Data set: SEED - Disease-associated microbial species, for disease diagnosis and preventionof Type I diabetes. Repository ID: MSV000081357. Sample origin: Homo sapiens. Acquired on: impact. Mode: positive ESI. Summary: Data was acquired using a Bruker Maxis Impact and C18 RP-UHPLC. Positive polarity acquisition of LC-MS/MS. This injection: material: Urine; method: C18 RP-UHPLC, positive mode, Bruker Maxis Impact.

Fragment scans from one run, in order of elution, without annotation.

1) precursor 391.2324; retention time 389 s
peaks = [(105.0316, 51), (107.0455, 44), (107.0845, 54), (125.0939, 58), (166.1178, 69), (224.1936, 202), (245.0617, 181), (249.1397, 63), (261.0965, 48), (263.0707, 77), (301.0848, 44), (327.1692, 53), (331.1716, 50), (352.1281, 59), (372.2089, 44), (387.1398, 84), (389.2206, 118), (389.2451, 104), (389.3479, 62), (391.2320, 999)]

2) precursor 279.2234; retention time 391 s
peaks = [(79.0516, 98), (81.0680, 277), (93.0672, 105), (95.0817, 206), (104.1051, 59), (105.0321, 171), (105.0653, 54), (107.0792, 81), (131.0848, 95), (133.0978, 93), (137.1249, 55), (146.9893, 55), (160.9870, 173), (178.9972, 439), (196.9818, 58), (197.0063, 645), (199.0445, 58), (215.0166, 999), (217.0665, 84), (233.0258, 62), (235.9464, 78), (245.0941, 73)]

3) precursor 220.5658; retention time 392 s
peaks = [(77.0358, 120), (95.0461, 186), (105.0306, 793), (106.0338, 64), (116.9965, 76), (150.9789, 45), (160.9849, 235), (161.9887, 23), (178.9960, 530), (179.9969, 24), (183.9974, 20), (197.0058, 761), (198.0066, 46), (199.0372, 41), (200.9963, 23), (202.0068, 37), (215.0152, 999), (216.0188, 73), (217.0178, 21)]

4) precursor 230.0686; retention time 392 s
peaks = [(56.9636, 21), (77.0365, 99), (95.0455, 107), (105.0303, 748), (106.0334, 33), (116.9975, 55), (160.9862, 137), (178.9961, 400), (197.0059, 694), (198.0100, 30), (202.0085, 20), (215.0160, 999), (216.0209, 50)]

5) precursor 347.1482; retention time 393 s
peaks = [(95.0474, 53), (105.0299, 999), (106.0336, 226), (107.0354, 86), (122.0928, 24), (149.0555, 159), (155.0624, 20), (160.9870, 55), (163.0697, 309), (164.0728, 227), (165.0736, 81), (178.9950, 54), (197.0052, 162), (215.0154, 315), (233.0261, 24), (235.0263, 43), (291.0856, 57), (313.0832, 24), (345.1880, 70)]

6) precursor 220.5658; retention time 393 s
peaks = [(56.9635, 24), (77.0354, 78), (95.0456, 138), (105.0300, 980), (106.0342, 53), (116.9971, 84), (147.9771, 25), (150.9782, 29), (160.9865, 197), (161.9888, 22), (178.9956, 483), (179.9999, 35), (183.9969, 28), (197.0058, 729), (202.0079, 22), (215.0160, 999), (216.0202, 77)]

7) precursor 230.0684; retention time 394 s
peaks = [(77.0353, 67), (95.0460, 109), (105.0301, 697), (106.0346, 24), (116.9980, 30), (160.9862, 180), (178.9958, 404), (197.0056, 680), (198.0093, 26), (215.0157, 999), (216.0191, 40)]

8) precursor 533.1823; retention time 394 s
peaks = [(105.0298, 856), (106.0330, 63), (160.9857, 20), (163.0698, 708), (164.0730, 96), (178.9960, 50), (197.0059, 72), (215.0163, 113), (301.0982, 27), (341.0604, 25), (359.0664, 53), (362.1156, 876), (363.1186, 114), (364.1113, 26), (399.0969, 88), (400.0979, 22), (503.1197, 999), (504.1226, 316), (505.1253, 67), (521.1288, 130), (522.1319, 40), (531.3391, 70)]

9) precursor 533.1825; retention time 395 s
peaks = [(105.0297, 976), (106.0329, 68), (160.9849, 26), (163.0703, 750), (164.0735, 92), (178.9965, 52), (197.0058, 86), (215.0158, 124), (255.0450, 21), (341.0589, 30), (359.0670, 54), (362.1157, 788), (363.1183, 98), (399.0985, 104), (400.1030, 21), (503.1200, 999), (504.1237, 332), (505.1254, 65), (507.1136, 20), (521.1313, 119), (522.1352, 27), (531.3399, 71)]

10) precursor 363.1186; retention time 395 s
peaks = [(77.0356, 26), (95.0463, 50), (105.0299, 999), (106.0330, 119), (160.9863, 44), (163.0702, 362), (164.0739, 93), (178.9960, 113), (197.0057, 167), (215.0155, 256)]

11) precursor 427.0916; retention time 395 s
peaks = [(105.0299, 999), (106.0329, 145), (160.9855, 87), (163.0693, 478), (164.0742, 56), (178.9960, 266), (197.0050, 418), (215.0151, 596), (216.0207, 67), (233.0260, 64), (255.0446, 52), (295.0712, 52), (322.2996, 443), (323.3052, 105), (359.0699, 59), (365.1243, 143), (366.1265, 55), (399.0978, 131), (419.1646, 102), (425.2028, 61), (425.2726, 59), (427.0909, 608)]

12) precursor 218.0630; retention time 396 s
peaks = [(56.9645, 39), (77.0360, 95), (81.0677, 39), (95.0446, 149), (105.0308, 667), (106.0422, 33), (132.9717, 38), (137.0493, 33), (150.9790, 76), (160.9843, 123), (178.9960, 315), (197.0047, 544), (198.0081, 45), (215.0158, 999), (216.0194, 61)]

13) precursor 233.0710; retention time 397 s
peaks = [(77.0355, 128), (95.0461, 168), (105.0303, 816), (106.0357, 84), (160.9871, 248), (165.9905, 43), (172.1115, 44), (178.9968, 488), (179.9997, 44), (189.0373, 40), (197.0053, 698), (198.0102, 70), (213.0718, 67), (215.0157, 999), (216.0200, 121), (217.0138, 52)]

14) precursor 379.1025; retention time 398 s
peaks = [(105.0299, 825), (106.0332, 55), (149.0539, 24), (163.0702, 999), (164.0737, 131), (337.1934, 26), (377.2534, 23), (379.1019, 30)]

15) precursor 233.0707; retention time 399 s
peaks = [(77.0351, 37), (81.0715, 20), (95.0453, 79), (105.0306, 732), (106.0334, 86), (116.9958, 34), (160.9852, 204), (161.9867, 39), (178.9952, 446), (180.0001, 42), (197.0055, 652), (198.0105, 74), (203.0527, 20), (215.0155, 999), (216.0188, 87), (217.0167, 20), (217.0656, 35)]

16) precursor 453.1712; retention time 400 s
peaks = [(89.0562, 52), (101.0918, 24), (105.0292, 46), (107.0662, 17), (111.0390, 33), (145.1159, 47), (149.0539, 20), (155.0652, 200), (156.0685, 16), (157.0805, 53), (163.0705, 21), (163.1275, 78), (172.9374, 15), (173.0763, 24), (190.9474, 21), (217.0980, 27), (255.1504, 19), (313.1501, 38), (317.1843, 43), (331.1388, 95), (332.1424, 22), (453.1707, 999)]

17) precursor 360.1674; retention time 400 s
peaks = [(95.0455, 21), (105.0295, 941), (106.0326, 73), (160.9858, 26), (163.0698, 999), (164.0734, 88), (178.9949, 52), (197.0048, 82), (215.0148, 125)]

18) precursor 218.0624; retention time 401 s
peaks = [(77.0355, 157), (95.0431, 77), (105.0302, 999), (106.0333, 50), (116.9962, 69), (150.9788, 114), (160.9863, 125), (168.9904, 62), (178.9948, 495), (197.0050, 843), (198.0085, 40), (215.0144, 994), (216.0233, 66)]

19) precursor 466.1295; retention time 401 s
peaks = [(105.0295, 999), (106.0328, 86), (145.0131, 86), (149.0538, 326), (163.0218, 217), (163.0694, 196), (178.9944, 154), (181.0314, 158), (197.0066, 178), (215.0153, 269), (267.0444, 168), (285.0532, 187), (293.0213, 70), (295.0623, 863), (311.0338, 300), (312.0337, 51), (362.1151, 81), (363.0666, 66), (399.0978, 135), (419.1618, 95), (427.0917, 133), (437.1679, 70)]

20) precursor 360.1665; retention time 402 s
peaks = [(95.0453, 21), (105.0294, 999), (106.0327, 77), (160.9852, 27), (163.0695, 999), (164.0723, 84), (178.9953, 60), (197.0049, 92), (215.0145, 153)]

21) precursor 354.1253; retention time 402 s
peaks = [(77.0349, 29), (95.0454, 41), (105.0296, 999), (106.0331, 87), (145.0589, 24), (163.0692, 336), (164.0720, 39), (181.0288, 31), (199.0378, 117), (200.0394, 37), (201.0358, 21), (239.0685, 26), (281.0911, 33), (303.0595, 62), (325.0785, 22), (336.3155, 35), (343.0891, 32)]

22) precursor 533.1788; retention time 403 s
peaks = [(105.0292, 974), (106.0325, 84), (163.0692, 999), (164.0725, 125), (178.9944, 58), (197.0044, 94), (215.0145, 136), (240.0822, 41), (295.0737, 37), (301.0977, 303), (341.0563, 41), (359.0657, 48), (362.1136, 844), (363.1159, 106), (381.0855, 159), (399.0956, 517), (400.0984, 115), (503.1172, 962), (504.1206, 311), (505.1219, 57), (521.1263, 312), (522.1292, 102)]

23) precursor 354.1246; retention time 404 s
peaks = [(77.0361, 33), (95.0452, 33), (105.0293, 999), (106.0323, 89), (163.0697, 388), (164.0731, 23), (181.0278, 44), (199.0372, 112), (239.0669, 34), (281.0902, 27), (303.0595, 48), (343.0918, 36)]

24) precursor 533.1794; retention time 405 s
peaks = [(105.0293, 906), (106.0325, 76), (163.0693, 999), (164.0727, 127), (178.9951, 59), (197.0049, 101), (209.0567, 37), (215.0145, 130), (240.0820, 39), (301.0978, 322), (319.0367, 71), (362.1136, 800), (363.1159, 104), (381.0862, 183), (382.0901, 38), (399.0958, 557), (400.0992, 131), (503.1174, 952), (504.1209, 312), (505.1228, 62), (521.1271, 307), (522.1309, 96)]

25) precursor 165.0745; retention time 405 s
peaks = [(77.0356, 224), (95.0452, 287), (96.0484, 21), (105.0309, 999), (106.0339, 93)]

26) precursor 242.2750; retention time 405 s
peaks = [(77.0346, 70), (95.0447, 83), (98.9825, 51), (105.0296, 874), (106.0335, 112), (116.9933, 49), (133.0136, 23), (150.9788, 37), (160.9843, 178), (163.0715, 51), (178.9946, 430), (179.9981, 32), (197.0045, 803), (198.0093, 51), (198.9949, 24), (211.0245, 38), (215.0146, 999), (216.0175, 64), (233.0226, 58), (238.0332, 27), (239.0258, 37), (242.2749, 120)]

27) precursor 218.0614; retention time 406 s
peaks = [(77.0356, 195), (95.0448, 188), (105.0298, 999), (106.0328, 64), (116.9973, 89), (150.9772, 100), (160.9843, 210), (165.9864, 59), (168.9880, 55), (178.9944, 411), (197.0047, 950), (215.0141, 866), (216.0182, 60)]

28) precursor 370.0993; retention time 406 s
peaks = [(86.0947, 29), (105.0298, 999), (106.0320, 106), (163.0689, 473), (164.0696, 30), (178.9954, 35), (197.0056, 39), (209.0169, 27), (212.9774, 23), (215.0174, 86), (234.9926, 20), (253.0041, 62), (295.0764, 20), (311.0411, 37), (316.9961, 28), (350.3272, 26), (367.1296, 125), (367.3522, 38), (368.1304, 132)]

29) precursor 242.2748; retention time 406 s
peaks = [(77.0356, 75), (95.0454, 91), (98.9835, 62), (105.0295, 867), (106.0358, 49), (116.9949, 32), (150.9804, 63), (160.9848, 127), (163.0691, 77), (164.0730, 26), (168.9882, 31), (178.9954, 362), (179.9976, 53), (197.0041, 716), (198.0086, 63), (215.0139, 999), (216.0179, 100), (217.0186, 26), (219.0091, 33), (233.0238, 58), (239.0252, 42), (242.2756, 114)]

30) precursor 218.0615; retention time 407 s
peaks = [(77.0360, 156), (95.0473, 71), (105.0298, 999), (106.0389, 42), (116.9962, 48), (160.9868, 142), (165.9861, 29), (168.9890, 54), (178.9944, 358), (179.9977, 31), (197.0036, 538), (198.0061, 44), (199.0157, 29), (215.0132, 844), (216.0142, 67)]

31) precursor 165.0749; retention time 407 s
peaks = [(77.0354, 208), (95.0452, 307), (96.0488, 21), (105.0309, 999), (106.0334, 110)]

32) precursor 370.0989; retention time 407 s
peaks = [(86.0940, 87), (95.0819, 29), (105.0294, 999), (106.0314, 66), (150.9782, 26), (163.0399, 24), (163.0699, 440), (164.0740, 55), (178.9953, 44), (197.0055, 129), (209.0196, 45), (215.0163, 130), (245.0945, 54), (257.0362, 41), (311.0463, 29), (313.0823, 29), (319.0350, 53), (350.3243, 32), (367.1294, 187), (367.3555, 39), (368.1302, 174), (368.3560, 30)]

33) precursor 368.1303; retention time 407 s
peaks = [(105.0294, 91), (163.0691, 45), (243.0894, 44), (244.0928, 53), (365.1215, 215), (366.1250, 999)]

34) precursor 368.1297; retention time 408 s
peaks = [(105.0294, 105), (106.0330, 21), (163.0686, 47), (243.0905, 50), (244.0928, 57), (365.1214, 254), (366.1252, 999), (368.1272, 25)]

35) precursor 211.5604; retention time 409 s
peaks = [(77.0358, 144), (95.0452, 233), (96.0486, 25), (105.0297, 999), (106.0334, 82), (116.9962, 58), (128.9805, 32), (147.9788, 24), (149.0540, 172), (160.9860, 187), (163.0711, 59), (165.9863, 22), (169.0465, 26), (178.9951, 406), (179.9987, 34), (183.9964, 37), (189.0347, 32), (193.0026, 30), (197.0049, 665), (198.0077, 50), (199.0517, 36), (203.0490, 35)]

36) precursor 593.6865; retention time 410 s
peaks = [(89.0587, 563), (121.0636, 354), (133.0844, 999), (144.0754, 451), (166.0885, 450), (177.1101, 608), (180.1004, 234), (188.1011, 217), (221.1342, 179), (247.2026, 499), (291.2298, 320), (301.1512, 530), (363.1720, 233), (407.1978, 503), (451.2238, 564), (495.2503, 416), (539.2746, 159), (591.3978, 390)]

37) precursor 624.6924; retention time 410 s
peaks = [(89.0586, 73), (121.0629, 39), (133.0845, 140), (144.0758, 77), (166.0886, 60), (177.1107, 93), (188.1009, 32), (221.1348, 26), (247.2024, 73), (291.2288, 57), (363.1724, 30), (407.1989, 79), (451.2232, 82), (477.9829, 40), (495.2497, 67), (539.9982, 76), (558.0082, 27), (622.0192, 783), (622.3823, 30), (622.6858, 254), (623.0204, 391), (624.6915, 999)]

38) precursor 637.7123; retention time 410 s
peaks = [(89.0584, 132), (121.0634, 66), (133.0844, 209), (144.0758, 128), (166.0885, 75), (177.1101, 120), (188.1022, 70), (221.1357, 46), (247.2029, 124), (291.2281, 83), (319.1906, 190), (337.2010, 999), (338.2036, 185), (343.2174, 43), (355.2110, 389), (356.2152, 71), (365.1326, 79), (373.2218, 107), (407.1986, 107), (451.2249, 107), (495.2504, 70), (635.4240, 90)]

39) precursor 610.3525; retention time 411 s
peaks = [(89.0586, 80), (121.0634, 40), (133.0845, 121), (144.0755, 58), (165.0892, 22), (166.0890, 49), (177.1098, 79), (188.1012, 28), (221.1352, 27), (247.2032, 67), (267.1522, 23), (291.2293, 40), (363.1709, 26), (407.1990, 72), (451.2242, 86), (495.2510, 49), (607.4224, 42), (608.0104, 281), (608.3460, 295), (608.6791, 142), (610.3510, 999)]

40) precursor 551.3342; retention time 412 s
peaks = [(89.0613, 99), (121.0671, 72), (133.0884, 133), (144.0801, 64), (147.0828, 26), (166.0945, 40), (177.1162, 71), (221.1438, 26), (247.2104, 83), (251.0843, 30), (291.2376, 34), (363.1859, 25), (407.2105, 95), (451.2390, 101), (495.2647, 67), (539.2936, 30), (549.3267, 658), (549.6612, 502), (551.3328, 999)]

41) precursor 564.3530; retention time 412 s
peaks = [(85.1024, 38), (89.0612, 109), (121.0672, 83), (133.0885, 162), (144.0805, 86), (166.0946, 61), (177.1161, 102), (188.1067, 37), (247.2101, 112), (291.2378, 58), (307.2701, 37), (363.1863, 57), (407.2115, 124), (419.3972, 41), (451.2377, 128), (495.2674, 87), (543.4860, 42), (561.4071, 999), (561.4973, 313), (562.4106, 376), (562.5003, 167)]

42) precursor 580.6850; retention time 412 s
peaks = [(89.0613, 91), (121.0670, 60), (133.0885, 149), (144.0802, 71), (166.0943, 39), (177.1160, 89), (221.1430, 27), (247.2102, 86), (291.2382, 42), (363.1847, 37), (407.2126, 76), (451.2382, 89), (495.2649, 55), (539.2919, 31), (578.3776, 53), (578.6784, 433), (578.8779, 29), (579.0131, 406), (580.6846, 999)]

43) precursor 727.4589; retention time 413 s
peaks = [(89.0625, 30), (121.0686, 12), (133.0902, 54), (144.0818, 28), (147.0855, 9), (165.0969, 10), (166.0959, 24), (177.1183, 34), (188.1102, 14), (210.1243, 10), (221.1455, 12), (247.2141, 41), (248.2173, 9), (291.2413, 31), (363.1870, 10), (407.2159, 21), (451.2439, 24), (495.2723, 18), (724.4491, 58), (724.9521, 53), (725.4577, 30), (727.4583, 999)]

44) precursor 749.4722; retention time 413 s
peaks = [(89.0624, 31), (121.0691, 11), (133.0902, 59), (144.0819, 38), (147.0852, 10), (165.0966, 10), (166.0959, 28), (177.1185, 35), (188.1101, 18), (210.1242, 11), (221.1459, 11), (247.2144, 44), (291.2412, 35), (292.2454, 9), (363.1892, 9), (407.2170, 23), (451.2434, 27), (495.2713, 19), (746.4622, 53), (746.9686, 51), (747.4788, 28), (749.4720, 999)]

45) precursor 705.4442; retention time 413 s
peaks = [(89.0626, 26), (121.0689, 12), (133.0903, 56), (144.0819, 27), (165.0969, 9), (166.0959, 23), (177.1187, 27), (188.1099, 12), (221.1459, 8), (247.2140, 40), (248.2173, 9), (291.2414, 31), (337.2151, 12), (363.1892, 8), (365.1478, 32), (407.2176, 22), (451.2431, 22), (495.2718, 18), (702.4345, 66), (702.9384, 54), (703.4403, 28), (705.4442, 999)]

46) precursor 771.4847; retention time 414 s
peaks = [(89.0623, 37), (121.0688, 12), (133.0901, 69), (144.0823, 37), (165.0962, 11), (166.0959, 32), (177.1179, 39), (188.1100, 21), (210.1247, 13), (221.1456, 14), (232.1387, 10), (247.2137, 47), (248.2172, 10), (291.2415, 40), (363.1894, 10), (407.2163, 24), (451.2445, 30), (495.2711, 21), (768.4755, 55), (768.9837, 59), (769.4957, 38), (771.4856, 999)]

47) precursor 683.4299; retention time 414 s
peaks = [(89.0624, 27), (121.0683, 13), (133.0901, 48), (144.0819, 25), (147.0851, 9), (165.0973, 10), (166.0961, 19), (177.1181, 29), (188.1098, 11), (210.1249, 8), (221.1460, 10), (247.2138, 39), (291.2416, 28), (363.1889, 8), (407.2168, 18), (451.2442, 22), (495.2721, 16), (680.4208, 79), (680.9240, 58), (681.4282, 28), (681.9280, 11), (683.4304, 999)]

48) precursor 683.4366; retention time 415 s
peaks = [(89.0632, 30), (121.0696, 13), (133.0915, 48), (144.0835, 26), (147.0864, 10), (165.0979, 9), (166.0980, 20), (177.1197, 30), (188.1116, 14), (221.1476, 10), (247.2160, 40), (248.2200, 8), (291.2445, 25), (363.1922, 8), (407.2194, 20), (451.2479, 23), (495.2753, 19), (680.4270, 71), (680.9298, 56), (681.4313, 30), (681.9353, 10), (683.4366, 999)]

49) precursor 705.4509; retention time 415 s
peaks = [(89.0633, 24), (121.0697, 13), (133.0915, 50), (144.0832, 24), (147.0867, 9), (165.0977, 10), (166.0979, 24), (177.1201, 30), (188.1114, 14), (221.1488, 10), (247.2160, 43), (291.2438, 28), (363.1913, 10), (365.1520, 13), (407.2203, 19), (451.2481, 25), (495.2755, 16), (702.4414, 67), (702.9458, 52), (703.4469, 26), (703.9495, 9), (705.4507, 999)]

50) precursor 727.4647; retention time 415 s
peaks = [(89.0631, 30), (121.0702, 15), (133.0913, 57), (144.0834, 29), (147.0866, 9), (165.0981, 8), (166.0974, 24), (177.1196, 32), (188.1113, 16), (210.1273, 10), (221.1469, 9), (247.2161, 42), (291.2440, 33), (292.2480, 9), (363.1918, 9), (407.2194, 23), (451.2480, 25), (495.2760, 17), (724.4552, 59), (724.9594, 53), (725.4653, 30), (727.4647, 999)]

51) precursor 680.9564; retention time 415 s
peaks = [(89.0634, 519), (121.0696, 218), (133.0915, 999), (144.0834, 382), (147.0862, 149), (165.0971, 185), (166.0979, 334), (177.1201, 501), (188.1115, 178), (221.1480, 173), (247.2163, 709), (248.2189, 136), (291.2442, 522), (292.2480, 105), (337.1184, 200), (363.1916, 113), (365.1501, 438), (407.2196, 314), (451.2496, 361), (495.2756, 272), (677.4700, 238), (678.4742, 187)]

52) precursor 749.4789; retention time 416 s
peaks = [(89.0633, 33), (121.0696, 15), (133.0913, 64), (144.0833, 36), (147.0863, 10), (165.0976, 10), (166.0977, 30), (177.1203, 38), (188.1116, 19), (210.1261, 11), (221.1477, 14), (247.2162, 44), (248.2190, 10), (291.2437, 36), (363.1919, 10), (407.2209, 24), (451.2480, 29), (495.2767, 20), (746.4683, 54), (746.9768, 50), (747.4826, 31), (749.4788, 999)]

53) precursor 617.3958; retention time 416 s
peaks = [(89.0632, 26), (121.0699, 18), (133.0916, 40), (144.0835, 22), (147.0875, 9), (165.0985, 8), (166.0975, 14), (177.1200, 23), (188.1117, 8), (221.1490, 9), (247.2166, 33), (248.2199, 7), (291.2451, 19), (363.1926, 8), (407.2213, 17), (451.2495, 22), (495.2779, 14), (614.3869, 96), (614.8885, 67), (615.3909, 31), (615.8911, 8), (617.3959, 999)]

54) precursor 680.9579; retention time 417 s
peaks = [(89.0634, 525), (121.0695, 259), (133.0916, 999), (144.0835, 405), (147.0863, 187), (165.0976, 189), (166.0980, 324), (177.1200, 552), (188.1119, 184), (221.1488, 192), (247.2168, 753), (248.2197, 139), (291.2450, 539), (292.2479, 145), (337.1197, 214), (363.1924, 157), (365.1519, 464), (407.2211, 310), (451.2489, 387), (495.2781, 235), (677.4709, 280), (678.4761, 217)]

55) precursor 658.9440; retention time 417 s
peaks = [(85.1049, 110), (89.0636, 582), (121.0698, 305), (133.0917, 999), (144.0836, 383), (147.0864, 226), (149.1031, 116), (165.0989, 215), (166.0982, 314), (177.1202, 557), (188.1122, 179), (210.1271, 114), (221.1485, 220), (247.2163, 734), (248.2197, 155), (291.2442, 527), (292.2477, 127), (363.1944, 127), (407.2222, 408), (451.2489, 412), (452.2531, 134), (495.2781, 298)]

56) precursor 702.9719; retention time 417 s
peaks = [(89.0632, 497), (121.0705, 249), (133.0917, 999), (144.0839, 369), (147.0866, 180), (149.1019, 127), (165.0982, 199), (166.0974, 312), (177.1202, 510), (188.1123, 200), (210.1272, 121), (221.1479, 172), (247.2168, 606), (248.2195, 143), (291.2446, 540), (292.2483, 105), (363.1943, 106), (365.1509, 168), (407.2214, 339), (451.2487, 338), (495.2762, 262), (539.3068, 104)]

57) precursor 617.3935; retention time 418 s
peaks = [(89.0628, 20), (121.0696, 14), (133.0910, 34), (144.0832, 19), (147.0863, 9), (166.0967, 12), (177.1192, 21), (188.1115, 7), (221.1468, 6), (247.2151, 29), (248.2182, 7), (291.2433, 18), (319.2367, 8), (363.1922, 7), (407.2197, 17), (451.2468, 20), (495.2761, 14), (614.3839, 92), (614.8859, 59), (615.3868, 32), (615.8868, 9), (617.3932, 999)]

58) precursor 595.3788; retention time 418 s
peaks = [(85.1046, 5), (89.0628, 21), (121.0696, 16), (133.0910, 33), (144.0828, 16), (147.0860, 7), (165.0982, 7), (166.0977, 12), (177.1193, 15), (188.1114, 6), (221.1479, 6), (247.2149, 26), (291.2430, 15), (363.1920, 6), (407.2198, 16), (451.2469, 19), (495.2751, 12), (592.3698, 91), (592.8718, 64), (593.3716, 29), (593.8742, 7), (595.3788, 999)]

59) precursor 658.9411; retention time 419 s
peaks = [(85.1033, 130), (89.0628, 628), (121.0694, 322), (133.0908, 999), (144.0829, 442), (147.0863, 220), (149.1023, 145), (165.0979, 190), (166.0974, 377), (177.1189, 564), (188.1109, 200), (221.1462, 156), (247.2152, 691), (248.2189, 151), (291.2436, 573), (292.2455, 116), (363.1924, 118), (365.1498, 145), (407.2205, 345), (451.2479, 412), (452.2498, 132), (495.2741, 271)]

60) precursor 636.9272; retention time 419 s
peaks = [(89.0630, 566), (121.0692, 370), (133.0911, 999), (144.0826, 370), (147.0856, 222), (149.1024, 129), (165.0976, 196), (166.0971, 319), (177.1197, 587), (188.1102, 171), (221.1473, 157), (247.2157, 797), (248.2198, 144), (291.2433, 463), (292.2463, 107), (363.1908, 148), (407.2205, 405), (451.2471, 403), (495.2744, 258), (539.3035, 105), (633.4410, 606), (634.4437, 395)]

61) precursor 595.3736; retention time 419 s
peaks = [(89.0618, 22), (121.0684, 15), (133.0899, 31), (144.0817, 16), (147.0853, 8), (165.0956, 7), (166.0954, 10), (177.1179, 18), (188.1084, 6), (247.2130, 27), (248.2181, 6), (291.2405, 14), (363.1889, 7), (407.2158, 15), (451.2433, 19), (495.2707, 13), (539.3003, 6), (592.3649, 84), (592.8663, 55), (593.3687, 28), (593.8699, 8), (595.3740, 999)]

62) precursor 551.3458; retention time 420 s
peaks = [(71.0879, 6), (85.1037, 8), (89.0619, 23), (121.0677, 18), (133.0894, 31), (144.0818, 14), (147.0847, 7), (166.0956, 11), (177.1180, 20), (247.2129, 26), (248.2164, 6), (291.2404, 11), (363.1902, 7), (407.2160, 18), (451.2421, 20), (495.2722, 14), (548.3372, 102), (548.8394, 74), (549.3403, 43), (549.6672, 6), (549.8414, 8), (551.3464, 999)]

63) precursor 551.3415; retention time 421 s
peaks = [(89.0616, 33), (121.0679, 18), (133.0885, 43), (144.0804, 17), (147.0838, 7), (166.0949, 10), (177.1163, 24), (221.1439, 7), (247.2104, 24), (251.0862, 7), (291.2376, 11), (363.1873, 7), (407.2119, 20), (451.2392, 24), (452.2419, 7), (495.2691, 17), (548.3335, 100), (548.8367, 63), (549.3397, 42), (549.8386, 9), (551.3421, 999)]
